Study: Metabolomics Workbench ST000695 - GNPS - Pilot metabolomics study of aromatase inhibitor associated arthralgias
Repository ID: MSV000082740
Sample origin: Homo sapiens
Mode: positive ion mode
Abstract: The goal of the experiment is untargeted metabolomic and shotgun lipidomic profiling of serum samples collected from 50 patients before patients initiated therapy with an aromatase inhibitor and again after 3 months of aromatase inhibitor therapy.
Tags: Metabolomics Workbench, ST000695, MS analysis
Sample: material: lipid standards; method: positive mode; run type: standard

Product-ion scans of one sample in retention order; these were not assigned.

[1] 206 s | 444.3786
(59.0628,61) / (299.1583,3) / (309.2089,4) / (310.2144,7) / (315.1795,9) / (347.3126,3) / (384.2525,2) / (399.2504,10) / (427.3074,22) / (444.3779,100)

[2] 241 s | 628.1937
(223.0633,24) / (266.9987,15) / (281.0503,17) / (297.0825,9) / (341.0178,15) / (355.0688,87) / (371.1008,100) / (429.0876,16) / (445.1184,28) / (628.1931,59)

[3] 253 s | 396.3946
(59.0629,100) / (101.0604,10) / (149.0232,33) / (249.0762,4) / (261.1487,4) / (379.2119,18) / (396.3936,35)

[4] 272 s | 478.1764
(207.0312,18) / (221.0836,20) / (223.0629,24) / (266.9984,23) / (281.0502,65) / (297.0820,35) / (299.0605,6) / (355.0686,75) / (371.1004,100) / (478.1764,24)

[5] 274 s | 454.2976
(101.0602,14) / (149.0235,6) / (155.9948,3) / (170.0101,4) / (184.0280,5) / (198.0416,3) / (394.2610,40) / (413.2644,13) / (437.2846,5) / (454.2945,100)

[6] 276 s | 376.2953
(135.0331,5) / (182.1893,19) / (256.9639,7) / (267.2629,7) / (274.9357,17) / (284.9667,7) / (315.9931,11) / (341.2946,9) / (359.2769,6) / (376.2969,100)

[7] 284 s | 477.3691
(59.0627,60) / (195.0373,10) / (363.3086,7) / (380.3381,7) / (416.9720,3) / (417.1651,9) / (436.3031,12) / (460.2747,7) / (460.2980,3) / (477.3682,100)

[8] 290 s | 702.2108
(223.0629,13) / (266.9991,10) / (281.0506,16) / (341.0168,26) / (355.0692,63) / (371.1007,58) / (429.0878,41) / (445.1182,42) / (667.1758,13) / (702.2122,100)

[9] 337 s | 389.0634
(116.9682,24) / (134.9780,4) / (195.0359,100) / (371.0538,22) / (389.0618,8)

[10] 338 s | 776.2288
(281.0481,11) / (341.0174,15) / (355.0684,41) / (371.0986,36) / (429.0884,16) / (445.1208,21) / (503.1064,13) / (519.1425,9) / (741.1895,13) / (776.2300,100)

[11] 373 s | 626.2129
(223.0633,19) / (266.9992,15) / (281.0515,29) / (297.0829,11) / (341.0186,23) / (355.0696,81) / (371.1009,93) / (429.0878,20) / (445.1185,35) / (626.2152,100)

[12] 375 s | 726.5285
(119.0861,10) / (135.0803,1) / (195.0379,1) / (389.0630,1) / (413.3221,2) / (547.3810,1) / (547.4024,2) / (681.4678,30) / (726.5263,100)

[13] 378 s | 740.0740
(146.9821,3) / (516.5164,3) / (534.5150,2) / (556.5037,68) / (557.5059,24) / (680.4973,100) / (681.4988,47) / (740.0671,5)

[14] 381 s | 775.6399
(184.0731,22) / (579.5336,2) / (717.5872,100) / (775.6370,11)

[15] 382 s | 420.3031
(59.0633,29) / (129.0181,7) / (157.0145,5) / (185.0816,8) / (259.1527,6) / (313.0064,4) / (325.0403,5) / (329.1590,9) / (403.2328,13) / (420.3063,100)

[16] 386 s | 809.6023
(59.0631,5) / (452.2355,1) / (579.5266,15) / (580.5612,1) / (722.4831,13) / (764.5181,1) / (764.5453,3) / (764.5659,2) / (779.5110,2) / (809.5953,100)

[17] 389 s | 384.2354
(59.0509,5) / (117.0907,4) / (175.1335,7) / (233.1708,3) / (238.9604,2) / (309.2034,2) / (366.2261,3) / (367.2671,37) / (367.3198,1) / (384.2339,100)

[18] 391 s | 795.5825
(579.5331,100) / (778.5566,14) / (795.5783,10)

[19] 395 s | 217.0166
(83.0499,5) / (98.9761,3) / (111.0448,7) / (115.9650,6) / (133.9738,3) / (155.0700,15) / (157.9723,4) / (173.0811,15) / (175.9835,15) / (217.0173,100)

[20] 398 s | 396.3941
(59.0630,100) / (101.0600,44) / (149.0233,82) / (261.1467,11) / (274.9392,6) / (351.2358,6) / (379.2109,48) / (379.2597,11) / (379.3117,7) / (396.3906,66)

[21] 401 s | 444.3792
(59.0626,76) / (185.1179,16) / (315.1780,36) / (347.3210,19) / (384.2254,15) / (399.2480,25) / (409.3711,22) / (427.3102,91) / (427.3701,27) / (444.3804,100)

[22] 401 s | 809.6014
(579.5333,100) / (722.4526,2) / (722.4826,8) / (764.5283,3) / (792.5660,15)

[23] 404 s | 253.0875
(59.0630,41) / (116.9679,62) / (134.9782,5) / (152.9884,2) / (195.0358,100) / (253.0894,12)

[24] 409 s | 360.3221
(105.0331,13) / (163.0751,76) / (258.9505,7) / (306.2039,6) / (318.9654,6) / (324.2112,6) / (325.2269,6) / (343.1039,7) / (343.1554,16) / (360.3219,100)

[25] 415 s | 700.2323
(266.9987,9) / (281.0509,17) / (341.0178,18) / (355.0691,56) / (371.1013,61) / (429.0873,19) / (445.1185,32) / (580.5346,22) / (602.5172,27) / (700.2300,100)

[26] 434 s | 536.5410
(253.2712,10) / (264.2693,58) / (265.2720,100) / (266.2761,48) / (282.2799,9) / (283.2843,14) / (284.2849,13) / (506.5235,11) / (518.5070,9) / (518.5228,10)

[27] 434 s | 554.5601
(253.2722,3) / (264.2686,21) / (265.2721,37) / (266.2760,18) / (282.2799,3) / (283.2832,4) / (284.2871,3) / (518.5193,11) / (534.5212,3) / (536.5299,100)

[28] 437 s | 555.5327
(59.0636,8) / (264.2693,13) / (265.2715,33) / (266.2761,22) / (267.2771,7) / (283.2843,5) / (519.5264,9) / (535.5273,7) / (537.5335,100) / (538.5373,9)

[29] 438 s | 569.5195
(59.0625,37) / (195.0329,1) / (195.0401,3) / (448.9971,8) / (524.4929,1) / (534.5541,1) / (552.4409,1) / (552.4558,1) / (552.5164,1) / (569.5247,100)

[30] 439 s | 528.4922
(117.0923,4) / (129.0581,4) / (233.1736,5) / (311.2568,23) / (329.2648,12) / (493.3518,4) / (511.3036,6) / (511.3474,10) / (511.3751,4) / (511.4710,100)

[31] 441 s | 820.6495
(184.0731,11) / (762.5987,100) / (820.6526,16)

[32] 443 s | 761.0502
(445.2039,4) / (492.3444,11) / (493.3452,5) / (579.5328,24) / (580.5389,18) / (604.4026,4) / (628.2753,5) / (715.4687,4) / (739.5287,3) / (761.0533,100)

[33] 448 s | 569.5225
(59.0626,33) / (195.0367,1) / (309.2062,1) / (448.9934,4) / (509.0125,2) / (534.4490,1) / (551.5579,1) / (552.4514,2) / (552.5644,1) / (569.5248,100)

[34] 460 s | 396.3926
(59.0629,70) / (87.0452,6) / (101.0595,40) / (115.0727,8) / (149.0240,100) / (172.9069,8) / (217.1406,7) / (272.9545,7) / (379.2150,63) / (396.3909,52)

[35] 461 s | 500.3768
(59.0517,5) / (117.0894,8) / (175.1326,11) / (233.1823,4) / (291.2085,5) / (483.3015,3) / (483.3534,53) / (483.3916,5) / (483.4459,6) / (500.3761,100)

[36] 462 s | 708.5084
(439.2043,4) / (495.2654,21) / (551.3285,27) / (607.3891,36) / (663.4535,80) / (708.5117,100)

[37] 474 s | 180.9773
(98.9750,100) / (103.9544,30) / (120.9764,19) / (121.1219,25) / (121.9571,39) / (139.9663,74) / (140.0012,18) / (149.9683,36) / (150.9874,49) / (163.9754,19)

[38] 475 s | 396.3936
(59.0631,100) / (101.0605,39) / (115.0747,11) / (149.0225,96) / (261.1491,9) / (351.2401,9) / (361.2027,17) / (379.2107,55) / (379.2532,16) / (396.3986,36)

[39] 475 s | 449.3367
(59.0632,100) / (195.0364,22) / (255.0037,7) / (414.2926,7) / (449.3355,65)

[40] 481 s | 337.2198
(59.0624,40) / (143.1167,10) / (195.0352,6) / (201.0462,18) / (216.9514,14) / (276.9300,6) / (277.0269,19) / (279.0927,100) / (295.0333,6) / (320.2889,6)

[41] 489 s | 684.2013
(207.0316,3) / (221.0836,6) / (266.9983,2) / (281.0502,4) / (341.0174,22) / (355.0689,15) / (359.0274,2) / (400.9837,2) / (429.0876,36) / (684.2007,100)

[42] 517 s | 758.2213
(147.0652,2) / (221.0840,5) / (281.0511,24) / (299.0610,2) / (341.0178,11) / (355.0693,9) / (415.0359,8) / (429.0881,14) / (503.1067,20) / (758.2186,100)

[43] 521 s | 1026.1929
(221.0854,4) / (608.9836,4) / (728.9161,5) / (742.9713,6) / (816.9937,15) / (831.0391,6) / (905.0581,35) / (993.1299,36) / (1009.1644,11) / (1026.1897,100)

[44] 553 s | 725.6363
(59.0625,13) / (611.4811,1) / (628.4973,3) / (643.5429,1) / (665.2312,1) / (665.4438,1) / (690.4360,1) / (707.6860,2) / (708.6327,1) / (725.6350,100)

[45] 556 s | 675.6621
(360.3514,64) / (638.5740,2) / (640.6252,100) / (658.6372,7) / (675.6630,18)

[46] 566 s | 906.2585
(221.0838,3) / (281.0512,3) / (295.1032,1) / (341.0167,4) / (355.0695,12) / (415.0359,1) / (429.0882,18) / (503.1059,2) / (889.2318,1) / (906.2573,100)

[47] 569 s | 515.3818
(59.0626,15) / (195.0359,4) / (237.0829,5) / (321.2453,1) / (352.8642,3) / (437.2069,2) / (454.9761,9) / (455.2244,3) / (498.4607,10) / (515.3845,100)

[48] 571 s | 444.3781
(59.0617,35) / (165.0895,9) / (209.1155,10) / (282.9362,12) / (315.1752,51) / (347.3194,10) / (399.2431,29) / (427.3037,100) / (427.3839,19) / (444.3745,32)

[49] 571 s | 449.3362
(59.0634,100) / (116.9697,19) / (135.1145,6) / (161.1345,13) / (195.0367,26) / (196.0363,10) / (199.1679,14) / (239.0022,12)

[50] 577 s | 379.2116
(215.1801,7) / (217.0163,7) / (233.1887,11) / (251.1987,28) / (280.2279,8) / (308.2212,24) / (318.9683,8) / (326.2321,100) / (344.2427,30) / (362.2521,97)

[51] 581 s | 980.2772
(221.0839,3) / (281.0508,7) / (295.1029,1) / (341.0179,4) / (355.0698,9) / (415.0361,2) / (429.0885,13) / (503.1064,11) / (963.2486,2) / (980.2767,100)

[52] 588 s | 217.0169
(83.0509,3) / (98.9758,3) / (111.0446,5) / (115.9634,5) / (133.9750,5) / (155.0699,10) / (157.9738,2) / (173.0801,11) / (175.9844,14) / (217.0182,100)

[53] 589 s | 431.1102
(116.9682,12) / (134.9782,3) / (195.0354,54) / (237.0820,100) / (310.9785,2) / (431.1112,10)

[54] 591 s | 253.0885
(59.0631,38) / (116.9679,56) / (134.9787,6) / (152.9891,3) / (195.0358,100) / (253.0898,12)

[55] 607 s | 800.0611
(59.0625,8) / (217.0170,11) / (218.0208,3) / (411.0461,14) / (412.0467,15) / (545.4520,2) / (605.0776,2) / (606.0776,7) / (742.0040,9) / (800.0596,100)

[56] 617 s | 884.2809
(578.8119,2) / (579.8195,22) / (580.8277,19) / (581.8339,8) / (582.8372,1) / (610.8672,1) / (611.8737,13) / (612.8823,9) / (613.8876,3) / (884.2761,100)

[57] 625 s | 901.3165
(595.8506,2) / (596.8563,35) / (597.8615,19) / (598.8672,1) / (601.5063,1) / (611.8790,1) / (612.8824,19) / (613.8907,9) / (901.3153,100)

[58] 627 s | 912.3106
(606.8462,2) / (607.8530,28) / (608.8591,33) / (609.8654,28) / (610.8716,20) / (611.8773,15) / (612.8828,9) / (613.8872,4) / (909.3787,1) / (912.3122,100)

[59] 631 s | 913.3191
(607.8536,5) / (608.8599,49) / (609.8665,56) / (610.8722,48) / (611.8790,33) / (612.8852,20) / (613.8908,8) / (614.8934,1) / (913.3181,100)

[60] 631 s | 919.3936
(612.8870,13) / (613.8898,77) / (614.8934,100) / (615.9022,19) / (916.3936,3)

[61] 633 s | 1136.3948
(195.0364,11) / (237.0838,100) / (238.0850,6) / (613.8849,5) / (614.9030,6) / (918.3399,5) / (920.2871,24) / (920.3391,11) / (922.3002,9) / (1136.3843,38)

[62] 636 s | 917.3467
(611.8779,9) / (612.8838,77) / (613.8912,52) / (614.8934,5) / (917.3416,100)

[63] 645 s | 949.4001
(611.8829,1) / (612.8837,15) / (613.8914,8) / (614.8983,1) / (643.9373,3) / (644.9397,32) / (645.9460,16) / (646.9550,1) / (949.4020,100)

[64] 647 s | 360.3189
(105.0330,11) / (127.0401,6) / (145.0496,8) / (163.0744,49) / (318.9666,16) / (324.2200,10) / (325.1176,12) / (342.2278,8) / (343.1505,11) / (360.3215,100)

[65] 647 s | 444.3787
(59.0627,48) / (165.0903,13) / (185.1191,12) / (250.1759,24) / (277.2245,14) / (315.1768,72) / (384.2177,33) / (427.3086,100) / (427.3853,43) / (444.3769,95)

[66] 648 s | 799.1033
(217.0175,50) / (393.0349,2) / (411.0470,100) / (587.0575,4) / (605.0738,33) / (799.1030,18)

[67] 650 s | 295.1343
(116.9680,44) / (134.9786,6) / (152.9884,2) / (195.0356,88) / (237.0825,100) / (295.1351,4)

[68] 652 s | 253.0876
(59.0632,43) / (88.9376,2) / (116.9681,64) / (134.9779,6) / (152.9892,2) / (195.0362,100) / (253.0905,12)

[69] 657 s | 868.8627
(253.2528,3) / (254.2563,2) / (579.5331,56) / (580.5357,100) / (581.5380,100) / (866.0273,3)

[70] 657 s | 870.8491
(579.5344,6) / (580.5369,31) / (581.5403,76) / (582.5441,100) / (583.5461,61)

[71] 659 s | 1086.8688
(195.0349,11) / (237.0825,100) / (238.0860,16) / (579.5316,3) / (866.8112,5) / (871.7683,3) / (872.7762,3) / (1086.8541,22)

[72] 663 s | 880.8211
(579.5338,41) / (593.5497,65) / (607.5645,7) / (621.5781,1) / (635.5967,1) / (880.8315,100)

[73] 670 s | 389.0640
(116.9679,25) / (134.9785,4) / (195.0361,100) / (371.0542,20) / (389.0655,8)

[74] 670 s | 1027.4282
(225.1962,2) / (534.8480,3) / (616.9265,3) / (633.9274,15) / (634.9338,100) / (635.9388,14) / (760.0129,12) / (902.3420,5) / (1027.4299,89)

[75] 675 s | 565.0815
(195.0357,24) / (268.9542,3) / (310.9962,5) / (329.0063,12) / (353.0409,2) / (371.0533,100) / (565.0820,12)

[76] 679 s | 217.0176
(83.0498,2) / (98.9759,3) / (111.0449,3) / (115.9644,4) / (133.9747,3) / (155.0707,7) / (173.0807,8) / (175.9854,12) / (199.0972,3) / (217.0181,100)

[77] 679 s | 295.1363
(116.9678,44) / (134.9777,6) / (195.0358,84) / (237.0831,100) / (295.1362,5)

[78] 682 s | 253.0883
(59.0629,42) / (88.9370,2) / (116.9678,63) / (134.9780,6) / (152.9875,2) / (195.0357,100) / (253.0885,11)

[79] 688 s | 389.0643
(116.9680,25) / (134.9783,4) / (195.0359,100) / (371.0542,20) / (389.0652,7)

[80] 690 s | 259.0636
(98.9618,2) / (98.9756,4) / (116.9475,2) / (157.9738,16) / (158.0127,8) / (198.9522,3) / (198.9992,4) / (217.0180,5) / (218.0202,11) / (259.0642,100)

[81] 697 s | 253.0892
(59.0631,45) / (88.9366,2) / (114.9527,2) / (116.9681,66) / (134.9785,6) / (152.9880,2) / (195.0355,100) / (253.0878,12)

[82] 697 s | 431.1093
(116.9670,14) / (134.9767,2) / (152.9888,2) / (195.0355,65) / (237.0816,100) / (431.1068,12)

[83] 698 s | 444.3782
(59.0623,60) / (121.0707,17) / (185.1143,25) / (250.1747,27) / (315.1819,70) / (347.2973,12) / (384.2192,21) / (427.3033,100) / (427.3942,21) / (444.3779,79)

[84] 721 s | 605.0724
(217.0173,100) / (411.0442,95) / (605.0740,12)

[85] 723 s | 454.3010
(101.0599,15) / (217.0195,4) / (217.1462,3) / (218.0210,3) / (259.0646,9) / (260.0681,14) / (413.2663,12) / (437.2652,4) / (437.4319,3) / (454.3006,100)

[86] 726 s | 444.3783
(59.0626,59) / (185.1172,12) / (250.1779,14) / (277.2158,9) / (315.1808,56) / (384.1995,10) / (384.2248,9) / (427.3051,100) / (427.3840,17) / (444.3779,99)

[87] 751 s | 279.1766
(98.9757,100) / (149.0232,56) / (158.9963,63) / (159.0320,38) / (177.0070,8) / (201.0458,46) / (205.0862,5) / (219.0179,6) / (219.0538,21) / (219.0894,7)

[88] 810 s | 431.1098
(116.9678,13) / (134.9784,3) / (195.0350,66) / (237.0825,100) / (431.1104,10)

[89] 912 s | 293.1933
(98.9760,13) / (101.0596,20) / (146.8733,39) / (148.8873,35) / (172.9875,17) / (232.9822,100) / (235.0674,15) / (237.1107,16) / (250.9895,37) / (276.1574,13)

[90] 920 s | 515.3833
(59.0622,13) / (195.0369,12) / (217.0173,4) / (237.0816,9) / (238.9990,11) / (454.9780,12) / (455.0069,10) / (455.2218,11) / (498.4524,7) / (515.3828,100)

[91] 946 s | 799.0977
(217.0176,55) / (393.0330,2) / (411.0458,100) / (587.0579,7) / (605.0750,32) / (781.0860,2) / (799.1010,21)

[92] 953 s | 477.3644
(59.0628,61) / (195.0349,32) / (283.1318,9) / (363.3121,15) / (416.9646,19) / (417.0489,7) / (442.3026,9) / (442.3279,21) / (460.2848,34) / (477.3704,100)

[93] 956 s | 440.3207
(59.0520,12) / (87.0445,28) / (101.0592,15) / (115.0754,26) / (203.1281,15) / (231.1574,13) / (347.2438,14) / (423.2539,22) / (423.3052,11) / (440.3201,100)

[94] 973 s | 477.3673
(59.0632,40) / (195.0353,19) / (334.9547,15) / (363.3103,14) / (380.3398,7) / (416.9525,19) / (417.0460,11) / (442.3242,17) / (460.2849,31) / (477.3704,100)

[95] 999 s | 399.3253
(59.0629,8) / (199.0723,11) / (217.0190,15) / (256.9637,9) / (296.2940,7) / (299.1609,13) / (338.9564,66) / (381.3143,25) / (382.3695,9) / (399.3240,100)

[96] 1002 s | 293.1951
(101.0598,16) / (146.8730,38) / (148.8876,31) / (172.9877,23) / (193.0202,13) / (232.9816,100) / (235.0645,21) / (237.1108,13) / (250.9924,23) / (274.9378,14)

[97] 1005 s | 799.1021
(217.0172,53) / (393.0359,2) / (411.0454,100) / (587.0577,7) / (605.0741,31) / (781.0784,2) / (799.1017,17)

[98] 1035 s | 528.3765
(59.0508,3) / (87.0448,6) / (117.0911,3) / (175.1326,3) / (203.1288,4) / (233.1725,2) / (311.2593,4) / (511.3467,23) / (511.4708,19) / (528.3723,100)

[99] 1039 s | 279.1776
(98.9759,100) / (149.0231,37) / (158.9957,68) / (159.0319,37) / (177.0065,8) / (177.0428,5) / (201.0459,34) / (219.0171,5) / (219.0536,20) / (219.0902,5)

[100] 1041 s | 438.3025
(101.0602,17) / (115.0755,17) / (133.0855,15) / (195.0351,16) / (239.1500,39) / (341.2658,26) / (378.1613,15) / (378.1878,24) / (403.3298,43) / (421.3498,100)

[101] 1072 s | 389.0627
(116.9682,26) / (134.9786,3) / (195.0361,100) / (371.0548,18) / (389.0653,7)

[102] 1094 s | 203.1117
(82.9987,63) / (101.0085,100) / (102.9538,25) / (143.0202,28) / (143.0551,49) / (157.9722,15) / (161.0660,19) / (161.9662,97) / (162.0045,20) / (203.1151,18)

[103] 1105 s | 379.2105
(149.0230,22) / (214.9523,100) / (232.9668,23) / (256.9669,24) / (256.9996,27) / (258.9594,46) / (298.9538,20) / (326.2340,47) / (344.2392,22) / (362.2527,46)
